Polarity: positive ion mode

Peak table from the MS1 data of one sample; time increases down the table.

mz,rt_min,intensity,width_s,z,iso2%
589.257,7.22,3.5e3,3,-,-
561.250,7.22,3.2e3,5,1,-
245.154,7.22,3.1e3,2,-,-
513.760,7.22,2.9e3,3,2,-
448.317,7.22,2.1e4,3,-,-
488.538,7.22,2.1e4,3,-,-
969.594,7.22,1.9e4,3,1,19
467.938,7.22,1.8e4,3,-,-
392.291,7.22,1.5e4,4,1,-
253.655,7.22,1.4e4,3,-,-
550.281,7.22,1.4e4,4,1,-
477.315,7.22,1.1e4,3,2,-
725.555,7.22,1.1e4,5,1,-
931.646,7.22,9.7e3,3,1,19
261.643,7.22,8.8e3,3,-,-
265.166,7.22,7.9e3,3,-,-
450.330,7.22,7.7e3,4,1,-
282.143,7.22,7.5e3,5,-,-
469.116,7.22,6.9e3,2,-,-
471.832,7.22,5.9e3,3,-,-
423.286,7.22,5.7e3,3,-,-
504.778,7.22,4.6e3,4,1,-
798.539,7.22,4.2e3,5,-,-
735.415,7.22,3.9e3,4,1,-
496.285,7.22,3.9e3,3,2,-
991.567,7.22,3.7e3,3,1,-
736.935,7.22,3.6e3,3,2,-
262.630,7.22,3.0e3,4,-,-
484.247,7.23,1.6e4,3,-,-
534.303,7.23,1.1e4,5,1,21
953.622,7.23,5.7e3,3,-,-
788.619,7.23,5.4e3,8,-,-
313.326,7.23,5.3e3,2,-,-
836.663,7.23,4.0e3,4,1,-
716.587,7.23,3.5e3,2,1,-
926.547,7.23,3.3e3,4,-,-
589.247,7.23,3.3e3,2,-,-
756.539,7.23,3.1e3,4,-,-
762.588,7.23,3.0e3,16,-,-
283.141,7.24,5.4e3,3,-,-
